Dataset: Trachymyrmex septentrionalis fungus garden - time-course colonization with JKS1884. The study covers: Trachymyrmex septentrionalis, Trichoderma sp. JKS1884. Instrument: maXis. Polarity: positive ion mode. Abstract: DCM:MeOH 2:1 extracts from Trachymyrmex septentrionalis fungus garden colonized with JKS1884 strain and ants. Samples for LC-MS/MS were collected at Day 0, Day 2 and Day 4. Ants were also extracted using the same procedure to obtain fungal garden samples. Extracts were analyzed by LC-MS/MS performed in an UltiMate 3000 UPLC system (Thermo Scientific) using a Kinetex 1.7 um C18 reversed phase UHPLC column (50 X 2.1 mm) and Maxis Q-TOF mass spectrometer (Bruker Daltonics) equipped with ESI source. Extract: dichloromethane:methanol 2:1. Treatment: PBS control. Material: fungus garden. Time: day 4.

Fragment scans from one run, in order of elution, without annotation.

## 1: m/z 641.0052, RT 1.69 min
m/z 183.0985, 6 | 241.1106, 5 | 275.1573, 6 | 293.0966, 6 | 322.2289, 5 | 367.1767, 5 | 457.9723, 6 | 481.9024, 7 | 501.0611, 5 | 540.0204, 7 | 549.0343, 5 | 565.0777, 5 | 582.0010, 8 | 601.9666, 5 | 602.0252, 100 | 603.0175, 12 | 604.0547, 7 | 637.9833, 11 | 641.0016, 6

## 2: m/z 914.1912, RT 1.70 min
m/z 136.0796, 5 | 158.0201, 6 | 235.0422, 5 | 279.0583, 6 | 290.1715, 5 | 291.1044, 9 | 291.1537, 7 | 292.9069, 7 | 293.0038, 5 | 293.1060, 6 | 293.1721, 100 | 294.1729, 25 | 295.1709, 16 | 296.1570, 6 | 313.9824, 7 | 331.2094, 8 | 367.1520, 6 | 481.5717, 6 | 546.8104, 6 | 602.0234, 7 | 644.0187, 36 | 645.0098, 7

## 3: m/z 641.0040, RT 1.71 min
m/z 289.9625, 5 | 313.1000, 6 | 323.2340, 5 | 331.2174, 7 | 359.0327, 5 | 482.0737, 5 | 517.9977, 9 | 538.0010, 8 | 539.9874, 6 | 582.0005, 5 | 582.0394, 7 | 601.9440, 5 | 602.0258, 100 | 603.0225, 26 | 622.1144, 5 | 641.0106, 14

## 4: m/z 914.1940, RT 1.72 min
m/z 136.0771, 12 | 291.0277, 6 | 291.1347, 7 | 293.1006, 6 | 293.1715, 100 | 293.9722, 5 | 294.0961, 8 | 294.1775, 15 | 295.0828, 6 | 295.1204, 15 | 295.1568, 15 | 295.1869, 23 | 312.1863, 5 | 436.0218, 6 | 464.8251, 8 | 622.0332, 13 | 636.1036, 6 | 642.4514, 6 | 644.0153, 33 | 645.0230, 9 | 770.1721, 5

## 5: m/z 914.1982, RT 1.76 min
m/z 136.0763, 7 | 291.1555, 8 | 291.1843, 7 | 293.0666, 9 | 293.1058, 8 | 293.1363, 25 | 293.1736, 100 | 294.1047, 8 | 294.1794, 12 | 295.1264, 6 | 295.1621, 11 | 295.1919, 6 | 297.1368, 5 | 312.1866, 6 | 376.0944, 5 | 476.7827, 5 | 479.1993, 5 | 567.0862, 6 | 622.0432, 9 | 644.0126, 27 | 655.6714, 6 | 774.0035, 6

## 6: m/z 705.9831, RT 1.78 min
m/z 279.0863, 7 | 292.9226, 8 | 426.9822, 8 | 435.1300, 7 | 450.0436, 7 | 503.2153, 6 | 514.0916, 7 | 581.9850, 7 | 582.0162, 10 | 602.0327, 39 | 603.0345, 5 | 622.0341, 7 | 624.0278, 8 | 644.0121, 100 | 644.5394, 6 | 645.0208, 22 | 685.9830, 12 | 699.9689, 6 | 705.9798, 37

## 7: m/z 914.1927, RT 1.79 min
m/z 175.0644, 4 | 185.1334, 5 | 202.9716, 5 | 230.0664, 5 | 276.0418, 6 | 289.1353, 5 | 291.1599, 14 | 293.1025, 18 | 293.1293, 14 | 293.1729, 100 | 294.1079, 5 | 294.1713, 20 | 295.1100, 7 | 295.1383, 7 | 295.1871, 11 | 297.1321, 7 | 402.1763, 5 | 512.0953, 5 | 531.1328, 4 | 644.0120, 28 | 645.0042, 6 | 708.5646, 7

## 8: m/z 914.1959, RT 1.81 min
m/z 136.0791, 4 | 291.1544, 15 | 292.1561, 4 | 293.1054, 14 | 293.1722, 100 | 294.1810, 16 | 295.1119, 8 | 295.1809, 6 | 327.1243, 4 | 353.9863, 4 | 408.2033, 4 | 470.8126, 4 | 585.2020, 4 | 604.5651, 4 | 609.4301, 4 | 622.0326, 4 | 622.0579, 5 | 624.9187, 4 | 636.1306, 4 | 641.9735, 4 | 644.0132, 34 | 645.0138, 7

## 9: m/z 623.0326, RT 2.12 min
m/z 287.9459, 4 | 289.9433, 6 | 290.9276, 4 | 291.9383, 4 | 331.9530, 11 | 333.9486, 4 | 351.9591, 8 | 353.9543, 5 | 373.9631, 4 | 393.9689, 27 | 395.9628, 4 | 413.9750, 16 | 415.9696, 16 | 455.9857, 19 | 457.9806, 6 | 475.9914, 21 | 477.9872, 43 | 478.9888, 4 | 540.0041, 99 | 541.0078, 12 | 558.0150, 33 | 623.0313, 100

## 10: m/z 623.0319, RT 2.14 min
m/z 269.9394, 4 | 289.9447, 7 | 290.9290, 4 | 291.9385, 5 | 331.9539, 12 | 333.9506, 5 | 351.9599, 9 | 352.9449, 4 | 353.9560, 5 | 373.9641, 5 | 393.9713, 24 | 413.9779, 13 | 415.9717, 14 | 455.9876, 21 | 457.9856, 6 | 475.9941, 24 | 477.9896, 40 | 478.9907, 4 | 540.0079, 100 | 541.0085, 12 | 558.0175, 34 | 623.0340, 97

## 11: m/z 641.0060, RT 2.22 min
m/z 185.0773, 10 | 260.1610, 11 | 274.0793, 8 | 283.1678, 8 | 310.1688, 9 | 321.2528, 9 | 330.1465, 9 | 337.1790, 8 | 368.1681, 9 | 374.1046, 9 | 374.1498, 7 | 382.0956, 7 | 398.1619, 13 | 432.0997, 7 | 443.9207, 7 | 445.2322, 7 | 540.0046, 16 | 602.0236, 100 | 603.0251, 15 | 604.0429, 9 | 622.0344, 10 | 640.9990, 13

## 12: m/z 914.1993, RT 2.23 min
m/z 197.1165, 3 | 210.1200, 2 | 291.1566, 12 | 291.2068, 2 | 293.0976, 4 | 293.1713, 100 | 294.1752, 23 | 295.1484, 7 | 333.0910, 2 | 336.0159, 2 | 405.1843, 2 | 431.0633, 2 | 450.0948, 2 | 456.1376, 4 | 520.9900, 3 | 546.0441, 3 | 578.5947, 2 | 590.1836, 3 | 602.0051, 2 | 644.0073, 26 | 645.0220, 5 | 650.1313, 2

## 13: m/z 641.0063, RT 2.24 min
m/z 173.1030, 7 | 200.1433, 9 | 217.0369, 6 | 245.0933, 6 | 321.1371, 9 | 339.0967, 9 | 340.1907, 7 | 366.1193, 8 | 375.1797, 6 | 403.1863, 9 | 456.0095, 7 | 518.9864, 6 | 540.0130, 30 | 574.2686, 7 | 602.0226, 100 | 603.0190, 15 | 622.0317, 11

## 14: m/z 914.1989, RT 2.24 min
m/z 196.1072, 2 | 251.1594, 2 | 289.1399, 5 | 291.1594, 14 | 293.1199, 4 | 293.1714, 100 | 294.1764, 13 | 295.1467, 4 | 295.1783, 9 | 339.1655, 2 | 500.5383, 2 | 616.9791, 2 | 643.9443, 3 | 644.0040, 19 | 645.0211, 2

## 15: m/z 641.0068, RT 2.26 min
m/z 155.0522, 10 | 193.1290, 10 | 293.1711, 9 | 299.0969, 10 | 301.0795, 12 | 328.1882, 10 | 346.0263, 13 | 351.1507, 10 | 352.9268, 9 | 393.9844, 11 | 445.1509, 10 | 522.0981, 11 | 531.2452, 10 | 540.0024, 13 | 578.1445, 15 | 582.0004, 14 | 602.0128, 100 | 603.0329, 33 | 603.2328, 10 | 604.0305, 14 | 622.0273, 11 | 641.0063, 30

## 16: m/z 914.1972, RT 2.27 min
m/z 152.9630, 6 | 250.9588, 5 | 279.0591, 6 | 291.1241, 5 | 291.1577, 38 | 293.1281, 5 | 293.1722, 100 | 294.1796, 21 | 295.1220, 16 | 295.1515, 7 | 295.1881, 16 | 297.1224, 5 | 331.2118, 5 | 453.0477, 5 | 584.1633, 5 | 614.3719, 5 | 622.0280, 6 | 644.0053, 31 | 679.1916, 6 | 697.1472, 5 | 729.1589, 5 | 793.1723, 5

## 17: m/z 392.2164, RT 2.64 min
m/z 105.0800, 5 | 116.0717, 8 | 136.0794, 100 | 138.0945, 7 | 145.1098, 5 | 148.0579, 5 | 149.0240, 8 | 175.1171, 4 | 179.0749, 5 | 182.1278, 7 | 183.1169, 9 | 186.1055, 5 | 187.0790, 5 | 200.1373, 9 | 211.1364, 6 | 215.1540, 6 | 225.0582, 5 | 236.9700, 4 | 249.1625, 16 | 289.9409, 5 | 310.9812, 5 | 376.0870, 6

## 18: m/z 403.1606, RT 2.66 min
m/z 120.0875, 5 | 132.1034, 3 | 144.1070, 5 | 147.0646, 3 | 149.0654, 3 | 166.0532, 5 | 173.1382, 3 | 178.0508, 6 | 187.0923, 3 | 187.1077, 3 | 188.1604, 2 | 189.0963, 2 | 201.0917, 5 | 209.1101, 3 | 209.1300, 7 | 220.0981, 100 | 221.0991, 14 | 224.0558, 12 | 248.0882, 3 | 260.1351, 3 | 275.1218, 2 | 403.1625, 5

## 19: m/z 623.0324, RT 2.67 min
m/z 269.9376, 4 | 287.9476, 6 | 289.9423, 8 | 329.9584, 4 | 331.9527, 13 | 333.9491, 5 | 351.9607, 10 | 353.9570, 5 | 393.9688, 23 | 395.9661, 5 | 413.9760, 16 | 415.9705, 14 | 455.9856, 21 | 457.9810, 7 | 475.9924, 23 | 477.9884, 40 | 478.9873, 5 | 540.0048, 100 | 541.0085, 12 | 558.0156, 32 | 559.0145, 4 | 623.0310, 96

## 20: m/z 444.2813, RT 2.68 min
m/z 104.0758, 15 | 115.0538, 10 | 120.0885, 17 | 143.0935, 8 | 161.0947, 40 | 162.0969, 10 | 171.1167, 26 | 173.1320, 11 | 186.0932, 10 | 199.0961, 9 | 199.1811, 100 | 200.1883, 25 | 202.0858, 8 | 218.1187, 29 | 219.1147, 11 | 227.1796, 30 | 228.0855, 10 | 229.1139, 8 | 230.1120, 9 | 262.1392, 9 | 357.1740, 9 | 358.1867, 9

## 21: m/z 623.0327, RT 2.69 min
m/z 125.9962, 4 | 269.9378, 4 | 287.9470, 4 | 289.9442, 8 | 290.9265, 4 | 331.9530, 12 | 351.9588, 9 | 373.9627, 5 | 393.9703, 25 | 395.9673, 4 | 413.9752, 15 | 415.9713, 14 | 455.9866, 21 | 457.9839, 7 | 475.9924, 23 | 477.9893, 39 | 478.9834, 5 | 540.0047, 100 | 541.0086, 12 | 558.0167, 35 | 559.0206, 5 | 623.0312, 96

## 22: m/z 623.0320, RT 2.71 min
m/z 269.9384, 5 | 287.9482, 5 | 289.9440, 6 | 290.9279, 4 | 329.9577, 4 | 331.9529, 12 | 351.9601, 9 | 353.9551, 6 | 373.9646, 4 | 393.9702, 23 | 395.9661, 4 | 413.9774, 14 | 415.9719, 14 | 455.9865, 21 | 457.9830, 6 | 475.9928, 23 | 477.9887, 41 | 478.9850, 5 | 540.0060, 100 | 541.0101, 11 | 558.0151, 30 | 623.0326, 98

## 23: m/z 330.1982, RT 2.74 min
m/z 110.0766, 33 | 111.0804, 16 | 116.0760, 25 | 116.1129, 10 | 166.0609, 44 | 171.1507, 100 | 172.1437, 13 | 173.1383, 32 | 187.1140, 15 | 199.1465, 35 | 200.1476, 11 | 209.1367, 14 | 217.1506, 16 | 220.1106, 12 | 231.1052, 13 | 231.1710, 36 | 233.1428, 25 | 235.1486, 10 | 237.1340, 96 | 261.1354, 33 | 279.1518, 28 | 328.1861, 11

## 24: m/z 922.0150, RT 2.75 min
m/z 213.1188, 6 | 261.1664, 4 | 275.1331, 4 | 295.1890, 6 | 305.1831, 5 | 306.1285, 5 | 329.0870, 4 | 409.1613, 4 | 451.9526, 4 | 473.1567, 6 | 482.1986, 5 | 517.1813, 4 | 537.2623, 4 | 560.1530, 4 | 563.1937, 5 | 565.2529, 6 | 641.2021, 4 | 643.9993, 5 | 669.1085, 4 | 677.9619, 5 | 790.0193, 4 | 922.0109, 100

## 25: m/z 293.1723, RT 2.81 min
m/z 103.0648, 7 | 110.0787, 8 | 110.1057, 6 | 129.1034, 6 | 130.0951, 6 | 136.0782, 6 | 151.1227, 9 | 157.0609, 6 | 161.0981, 11 | 161.1410, 6 | 168.0928, 6 | 175.1474, 9 | 188.1435, 7 | 202.1085, 7 | 211.1177, 10 | 219.0607, 7 | 241.0748, 6 | 275.1582, 13 | 276.1680, 16 | 277.1354, 6 | 291.1601, 14 | 293.1704, 100

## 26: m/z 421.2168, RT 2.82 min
m/z 98.1054, 7 | 111.0529, 5 | 119.0330, 5 | 131.0924, 6 | 133.0521, 49 | 137.0866, 7 | 141.0942, 5 | 144.1027, 55 | 148.0782, 5 | 153.0966, 5 | 171.1520, 6 | 209.1186, 8 | 216.1241, 6 | 220.1024, 7 | 244.1195, 21 | 262.1293, 100 | 272.1875, 5 | 309.1489, 6 | 353.2239, 5 | 363.1453, 5 | 401.1464, 5 | 405.1866, 5

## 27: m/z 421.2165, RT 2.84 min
m/z 109.1027, 4 | 120.0917, 7 | 123.0431, 4 | 133.0578, 6 | 144.1044, 56 | 149.0580, 5 | 164.0333, 4 | 173.0960, 4 | 177.0465, 5 | 193.1093, 4 | 197.1237, 6 | 216.1217, 5 | 226.1210, 6 | 233.1081, 4 | 244.1223, 13 | 259.1413, 4 | 262.1287, 100 | 263.1286, 12 | 268.1288, 5 | 325.0917, 6 | 330.8915, 5 | 419.1651, 5

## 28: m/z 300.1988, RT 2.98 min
m/z 95.0949, 13 | 102.0986, 49 | 117.0760, 12 | 123.1218, 14 | 135.1203, 11 | 143.1199, 62 | 145.0543, 25 | 149.0649, 35 | 150.0659, 19 | 157.1061, 12 | 159.0690, 27 | 163.0793, 11 | 171.1106, 22 | 177.0925, 21 | 193.1405, 12 | 202.1105, 100 | 203.1141, 12 | 216.1247, 58 | 217.1285, 21 | 231.1397, 15 | 245.1530, 12 | 298.3478, 15

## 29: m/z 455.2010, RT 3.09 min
m/z 98.0980, 3 | 120.0838, 6 | 131.0744, 3 | 132.0843, 58 | 133.0884, 5 | 175.1142, 2 | 178.0887, 100 | 179.0930, 9 | 183.1157, 3 | 200.1407, 22 | 211.1104, 2 | 228.1379, 5 | 250.1091, 4 | 251.1112, 2 | 278.1031, 15 | 279.1077, 3 | 291.1703, 5 | 296.1133, 89 | 297.1191, 10 | 298.1168, 3 | 341.2087, 2 | 453.2051, 3

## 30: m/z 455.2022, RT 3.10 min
m/z 105.0732, 4 | 116.0754, 3 | 117.0609, 2 | 120.0844, 11 | 130.0704, 2 | 132.0842, 58 | 133.0889, 5 | 144.1051, 3 | 155.1250, 3 | 178.0886, 100 | 179.0914, 11 | 200.1392, 11 | 201.1255, 4 | 250.1090, 8 | 278.0999, 14 | 291.1701, 4 | 292.1815, 2 | 296.1128, 72 | 297.1171, 6 | 298.1231, 4 | 453.2495, 3 | 455.1957, 2

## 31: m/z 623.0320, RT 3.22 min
m/z 125.9958, 4 | 287.9474, 5 | 289.9425, 6 | 290.9290, 4 | 331.9538, 12 | 351.9595, 9 | 353.9555, 5 | 373.9610, 4 | 393.9698, 22 | 395.9684, 4 | 413.9775, 14 | 415.9725, 14 | 455.9869, 19 | 457.9841, 6 | 475.9935, 23 | 477.9894, 39 | 478.9870, 5 | 540.0058, 100 | 541.0085, 10 | 558.0163, 33 | 559.0164, 4 | 623.0328, 93

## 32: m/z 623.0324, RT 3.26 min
m/z 269.9385, 4 | 287.9473, 4 | 289.9424, 7 | 290.9260, 5 | 329.9574, 4 | 331.9518, 11 | 351.9574, 8 | 353.9536, 4 | 373.9647, 4 | 393.9691, 21 | 413.9751, 15 | 415.9705, 13 | 455.9853, 18 | 457.9830, 7 | 475.9925, 22 | 477.9875, 35 | 478.9843, 4 | 540.0035, 100 | 541.0063, 10 | 558.0135, 29 | 559.0208, 4 | 623.0306, 88

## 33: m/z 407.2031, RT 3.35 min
m/z 105.0746, 8 | 132.0848, 10 | 147.1162, 8 | 159.1177, 13 | 180.0984, 8 | 189.1267, 8 | 197.1295, 13 | 205.0893, 10 | 207.0347, 8 | 213.0972, 8 | 223.0544, 9 | 232.1015, 30 | 234.1139, 12 | 235.1292, 9 | 279.1525, 9 | 285.1889, 10 | 286.1934, 9 | 292.1194, 8 | 345.1841, 9 | 387.1775, 13 | 405.1903, 37 | 407.2042, 100

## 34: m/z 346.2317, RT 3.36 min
m/z 114.1323, 100 | 116.0727, 8 | 119.0925, 9 | 120.0839, 50 | 143.0850, 8 | 145.1091, 9 | 146.1263, 9 | 163.0749, 9 | 173.1296, 42 | 175.1004, 9 | 175.1199, 24 | 181.1242, 8 | 183.1160, 12 | 195.1169, 8 | 197.0946, 9 | 197.1237, 8 | 211.1143, 8 | 233.1658, 25 | 241.1264, 7 | 269.1523, 7 | 271.1755, 9 | 288.2064, 8

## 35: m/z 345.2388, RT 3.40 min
m/z 114.1056, 4 | 114.1316, 100 | 115.1348, 13 | 120.0847, 18 | 121.0863, 2 | 142.0852, 2 | 171.1511, 4 | 173.1319, 13 | 175.1213, 18 | 177.0555, 2 | 185.1055, 11 | 199.1437, 3 | 201.1223, 2 | 233.1675, 29 | 234.1678, 5 | 261.1595, 10 | 271.1357, 2 | 271.1820, 4 | 283.1399, 4 | 288.2003, 12 | 329.1339, 3 | 343.1981, 2

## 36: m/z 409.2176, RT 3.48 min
m/z 105.0767, 9 | 120.0861, 18 | 132.0827, 7 | 132.1059, 9 | 146.1061, 9 | 149.0620, 9 | 171.0819, 9 | 171.1189, 7 | 173.1005, 9 | 205.0998, 9 | 219.1529, 11 | 232.0988, 8 | 233.1200, 11 | 263.1378, 11 | 347.1857, 9 | 347.2220, 35 | 348.2225, 11 | 357.1242, 8 | 391.2065, 17 | 392.2131, 10 | 407.2023, 51 | 409.2188, 100

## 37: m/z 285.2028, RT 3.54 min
m/z 119.0914, 9 | 121.1043, 7 | 141.0948, 7 | 142.0836, 7 | 143.0907, 12 | 159.0816, 7 | 160.1285, 8 | 173.1293, 7 | 175.1082, 7 | 177.1333, 9 | 179.1064, 7 | 185.1380, 9 | 187.0780, 9 | 197.1388, 9 | 198.1528, 7 | 202.1053, 8 | 215.1020, 11 | 227.1773, 8 | 233.1560, 7 | 235.1216, 7 | 283.1623, 8 | 285.2035, 100

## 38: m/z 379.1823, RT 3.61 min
m/z 149.1362, 10 | 166.0518, 23 | 173.1363, 11 | 178.0523, 30 | 187.1113, 11 | 204.0671, 11 | 209.1337, 12 | 220.0975, 100 | 221.1016, 18 | 223.1470, 10 | 231.1453, 12 | 232.0640, 11 | 234.1140, 11 | 235.1119, 11 | 241.1669, 10 | 291.1607, 11 | 299.1610, 17 | 315.1566, 11 | 335.1833, 14 | 377.1572, 22 | 377.1896, 13 | 379.1783, 15

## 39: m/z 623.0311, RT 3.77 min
m/z 269.9359, 4 | 287.9492, 4 | 289.9438, 6 | 290.9273, 5 | 329.9590, 4 | 331.9536, 12 | 333.9488, 4 | 351.9594, 9 | 353.9542, 6 | 373.9634, 5 | 393.9702, 23 | 413.9765, 14 | 415.9716, 13 | 455.9864, 22 | 457.9842, 7 | 475.9930, 24 | 477.9891, 37 | 478.9874, 4 | 540.0058, 100 | 541.0080, 13 | 558.0161, 33 | 623.0323, 95

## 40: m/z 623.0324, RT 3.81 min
m/z 269.9370, 4 | 287.9487, 5 | 289.9440, 7 | 291.9391, 4 | 329.9576, 5 | 331.9536, 13 | 351.9603, 9 | 353.9556, 6 | 373.9634, 4 | 393.9701, 22 | 395.9658, 6 | 413.9760, 15 | 415.9727, 13 | 455.9880, 21 | 457.9828, 7 | 475.9942, 23 | 477.9897, 40 | 478.9888, 5 | 540.0062, 100 | 541.0089, 12 | 558.0165, 32 | 623.0332, 93

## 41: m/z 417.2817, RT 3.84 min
m/z 120.0875, 5 | 137.0602, 6 | 143.0900, 4 | 145.1092, 4 | 165.0535, 4 | 175.1073, 6 | 179.1117, 4 | 185.0664, 5 | 189.1264, 4 | 195.0716, 5 | 199.1553, 5 | 207.0275, 4 | 239.1556, 4 | 273.0442, 4 | 281.1560, 5 | 375.1773, 7 | 377.1674, 5 | 385.1612, 4 | 390.1531, 4 | 402.2281, 4 | 415.1294, 4 | 417.2811, 100

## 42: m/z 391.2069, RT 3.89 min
m/z 109.1052, 8 | 120.0856, 8 | 144.0974, 6 | 149.0263, 7 | 165.1012, 5 | 166.0494, 6 | 170.0968, 5 | 171.0303, 5 | 178.0474, 5 | 193.0964, 5 | 227.1785, 8 | 232.0954, 11 | 253.1258, 6 | 281.1666, 6 | 327.1169, 6 | 327.1920, 5 | 331.1853, 5 | 335.1197, 5 | 371.1863, 12 | 373.1654, 7 | 389.1949, 83 | 391.2056, 100

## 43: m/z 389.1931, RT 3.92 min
m/z 109.1110, 7 | 121.0282, 6 | 145.1041, 7 | 149.0302, 12 | 155.0913, 7 | 157.1053, 10 | 173.1386, 9 | 191.1160, 8 | 203.1001, 7 | 217.0838, 6 | 251.1846, 9 | 304.1666, 6 | 311.1590, 15 | 328.1902, 6 | 347.1814, 8 | 350.2010, 6 | 369.1758, 7 | 371.1833, 13 | 373.2044, 6 | 387.1748, 24 | 387.2294, 16 | 389.1902, 100

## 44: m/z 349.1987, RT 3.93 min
m/z 105.0756, 18 | 109.1070, 30 | 133.1038, 23 | 135.0829, 21 | 145.1063, 37 | 147.0852, 18 | 147.1198, 25 | 159.1195, 30 | 161.1002, 35 | 169.1040, 18 | 173.0995, 25 | 173.1368, 29 | 185.1360, 18 | 199.1136, 18 | 205.1604, 21 | 225.1625, 47 | 241.1602, 21 | 243.1755, 32 | 285.1826, 46 | 287.2022, 20 | 331.1925, 37 | 349.1966, 100

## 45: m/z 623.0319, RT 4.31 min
m/z 269.9368, 4 | 287.9450, 4 | 289.9424, 7 | 331.9530, 13 | 333.9481, 5 | 351.9590, 9 | 352.9426, 4 | 373.9657, 4 | 393.9706, 25 | 395.9659, 5 | 413.9762, 17 | 415.9729, 16 | 455.9868, 20 | 457.9833, 7 | 475.9933, 22 | 477.9887, 44 | 478.9904, 5 | 540.0059, 100 | 541.0088, 13 | 558.0161, 35 | 559.0225, 4 | 623.0333, 91

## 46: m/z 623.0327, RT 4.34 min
m/z 269.9375, 5 | 287.9475, 4 | 289.9439, 8 | 290.9268, 4 | 291.9386, 4 | 331.9532, 12 | 351.9599, 8 | 353.9569, 5 | 393.9699, 21 | 395.9641, 4 | 413.9767, 13 | 415.9728, 13 | 455.9852, 18 | 457.9832, 7 | 475.9925, 23 | 477.9898, 38 | 478.9899, 4 | 540.0059, 99 | 541.0075, 12 | 558.0178, 33 | 559.0178, 4 | 623.0319, 100

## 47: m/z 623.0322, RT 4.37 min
m/z 269.9378, 5 | 289.9427, 7 | 290.9276, 4 | 329.9599, 4 | 331.9512, 10 | 351.9597, 8 | 353.9557, 5 | 393.9705, 22 | 395.9656, 4 | 413.9772, 14 | 415.9721, 15 | 455.9876, 19 | 457.9812, 7 | 475.9940, 23 | 477.9882, 39 | 478.9875, 4 | 540.0061, 98 | 541.0091, 13 | 558.0172, 35 | 559.0186, 5 | 623.0330, 100

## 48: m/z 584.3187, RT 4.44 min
m/z 104.1112, 19 | 125.0023, 3 | 184.0748, 100 | 185.0760, 6 | 205.1219, 3 | 222.0883, 2 | 245.0685, 2 | 256.0906, 8 | 257.1093, 2 | 258.1070, 3 | 397.2102, 3 | 424.2119, 12 | 425.2109, 3 | 438.2240, 4 | 475.9958, 2 | 496.2298, 3 | 516.3135, 3 | 557.9914, 2

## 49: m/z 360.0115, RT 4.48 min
m/z 109.1045, 95 | 121.1059, 48 | 133.1059, 100 | 157.0546, 63 | 167.0884, 69 | 170.1083, 43 | 171.1178, 58 | 179.0724, 46 | 181.0490, 48 | 189.1362, 52 | 202.1012, 71 | 217.0394, 58 | 231.0963, 45 | 231.1763, 58 | 241.1377, 46 | 255.2112, 63 | 275.1195, 46 | 281.1538, 62 | 302.2042, 47 | 315.1604, 42 | 337.2134, 46 | 357.2119, 52

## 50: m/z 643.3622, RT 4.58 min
m/z 119.0875, 4 | 145.1052, 4 | 149.0621, 5 | 159.0746, 4 | 185.0989, 20 | 197.0974, 3 | 198.1027, 5 | 203.1120, 9 | 231.0946, 4 | 249.1702, 5 | 267.1742, 8 | 282.1130, 4 | 285.1505, 5 | 287.2063, 4 | 301.0648, 10 | 303.1598, 4 | 313.1802, 100 | 314.1844, 18 | 315.1909, 5 | 331.1873, 43 | 332.1968, 14 | 602.0079, 5

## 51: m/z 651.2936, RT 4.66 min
m/z 187.0745, 6 | 315.1560, 12 | 335.2182, 2 | 337.1401, 100 | 338.1420, 22 | 339.1522, 5 | 355.1492, 6 | 356.1517, 3

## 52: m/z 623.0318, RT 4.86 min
m/z 125.9962, 5 | 287.9477, 5 | 289.9439, 8 | 290.9285, 5 | 329.9554, 5 | 331.9525, 10 | 351.9598, 10 | 353.9545, 5 | 393.9695, 23 | 395.9675, 4 | 413.9770, 15 | 415.9718, 15 | 455.9855, 20 | 457.9839, 7 | 475.9906, 23 | 477.9889, 39 | 478.9851, 5 | 540.0056, 100 | 541.0104, 12 | 558.0169, 32 | 559.0164, 4 | 623.0313, 99

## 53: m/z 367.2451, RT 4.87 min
m/z 96.0779, 5 | 121.0660, 7 | 139.0435, 5 | 145.1061, 9 | 153.0880, 4 | 155.1148, 4 | 161.1074, 5 | 165.1008, 4 | 180.0973, 5 | 193.0222, 4 | 199.1466, 4 | 202.1087, 4 | 203.0682, 6 | 207.1008, 100 | 208.0998, 17 | 221.1146, 16 | 249.1658, 4 | 259.1027, 7 | 291.2036, 5 | 306.1176, 4 | 307.1349, 5 | 367.2455, 30

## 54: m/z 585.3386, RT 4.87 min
m/z 109.0614, 5 | 123.1203, 8 | 159.0662, 14 | 176.0942, 6 | 181.0913, 4 | 184.0788, 5 | 202.1084, 8 | 216.1248, 100 | 217.1287, 21 | 218.1333, 8 | 229.0819, 4 | 249.1443, 4 | 261.1127, 3 | 298.2042, 4 | 313.1866, 4 | 324.2267, 12 | 349.1997, 8 | 371.2178, 17 | 416.2203, 3 | 558.0092, 11 | 583.2828, 4 | 585.3320, 13

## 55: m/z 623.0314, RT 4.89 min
m/z 245.9400, 4 | 287.9483, 4 | 289.9419, 8 | 291.9380, 4 | 329.9561, 4 | 331.9542, 10 | 351.9604, 7 | 353.9543, 4 | 393.9699, 23 | 395.9656, 4 | 413.9763, 16 | 415.9735, 13 | 455.9880, 18 | 457.9842, 6 | 475.9932, 22 | 477.9892, 36 | 478.9887, 4 | 540.0058, 95 | 541.0076, 10 | 558.0153, 29 | 559.0174, 4 | 623.0327, 100

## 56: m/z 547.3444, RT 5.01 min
m/z 104.1113, 3 | 118.0809, 2 | 163.1189, 2 | 165.0886, 2 | 184.0761, 9 | 231.1012, 4 | 233.1091, 4 | 245.1187, 2 | 263.1227, 3 | 267.1566, 3 | 287.0602, 2 | 305.1558, 11 | 363.1603, 47 | 364.1624, 12 | 365.1853, 3 | 471.3289, 3 | 473.3270, 2 | 489.3331, 4 | 529.3324, 54 | 530.3384, 22 | 531.3443, 5 | 547.3458, 100

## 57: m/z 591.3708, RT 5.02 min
m/z 147.1092, 2 | 193.0786, 1 | 211.1439, 2 | 239.1337, 2 | 245.1166, 2 | 256.1821, 1 | 257.1132, 2 | 259.1278, 2 | 275.1306, 2 | 335.1764, 2 | 349.1901, 2 | 407.1888, 21 | 408.1881, 4 | 415.2310, 2 | 515.3611, 2 | 533.3566, 5 | 534.3644, 2 | 573.3584, 31 | 574.3614, 9 | 575.3694, 4 | 589.3471, 2 | 591.3710, 100

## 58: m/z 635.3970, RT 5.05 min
m/z 131.0895, 3 | 140.1459, 2 | 147.1210, 2 | 158.0726, 2 | 161.1208, 2 | 171.0832, 3 | 227.0747, 2 | 245.1268, 3 | 246.1559, 3 | 251.0908, 3 | 269.1097, 2 | 333.1525, 3 | 396.0290, 2 | 405.2124, 5 | 444.2991, 2 | 451.1741, 3 | 451.2175, 8 | 559.3874, 2 | 577.3854, 3 | 617.3836, 21 | 618.3835, 4 | 635.3996, 100

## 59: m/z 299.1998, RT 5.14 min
m/z 105.0743, 18 | 109.0967, 8 | 117.0741, 15 | 119.0905, 13 | 129.0695, 7 | 130.0804, 15 | 131.0879, 55 | 132.0921, 10 | 133.0675, 35 | 134.0714, 11 | 145.1031, 100 | 146.1101, 10 | 147.1222, 15 | 155.0878, 7 | 169.1013, 10 | 171.1177, 9 | 183.1162, 9 | 197.1386, 9 | 209.1495, 8 | 211.1489, 9 | 285.1863, 8 | 299.1991, 51

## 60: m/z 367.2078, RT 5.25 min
m/z 106.0803, 3 | 133.1080, 3 | 170.1145, 3 | 195.1042, 11 | 205.1156, 4 | 207.1004, 100 | 208.1033, 15 | 209.1136, 3 | 218.0771, 3 | 221.1137, 17 | 222.1223, 4 | 224.1287, 7 | 233.1147, 5 | 234.1221, 3 | 236.0969, 3 | 242.1409, 7 | 247.0849, 6 | 267.1211, 4 | 279.1256, 2 | 307.2172, 3 | 317.2112, 8 | 333.2078, 11

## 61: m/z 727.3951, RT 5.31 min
m/z 189.0457, 25 | 197.0487, 12 | 199.0650, 9 | 211.0642, 14 | 215.0578, 11 | 217.0784, 33 | 229.0765, 60 | 231.0899, 17 | 233.0717, 24 | 239.0602, 12 | 241.0743, 12 | 245.0700, 18 | 247.0850, 100 | 255.0866, 23 | 257.0696, 14 | 257.1053, 9 | 259.0873, 29 | 265.0768, 12 | 271.0868, 26 | 273.1029, 45 | 283.0849, 28 | 285.0979, 12

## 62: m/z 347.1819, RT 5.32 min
m/z 121.1109, 9 | 123.1174, 7 | 133.0674, 6 | 133.1050, 11 | 145.1048, 7 | 161.1042, 6 | 165.0889, 7 | 170.1100, 6 | 187.0362, 6 | 207.0996, 16 | 209.1239, 6 | 247.0931, 100 | 248.0919, 10 | 261.1101, 33 | 265.0724, 6 | 269.0842, 6 | 277.1489, 6 | 283.0910, 6 | 289.0864, 6 | 299.2034, 9 | 312.2008, 9 | 347.1792, 64

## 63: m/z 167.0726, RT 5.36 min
m/z 95.0557, 48 | 96.0569, 4 | 110.0416, 2 | 111.0493, 11 | 121.0331, 100 | 122.0367, 13 | 123.0482, 25 | 139.0461, 4 | 149.0608, 13 | 150.0659, 3 | 151.0788, 5
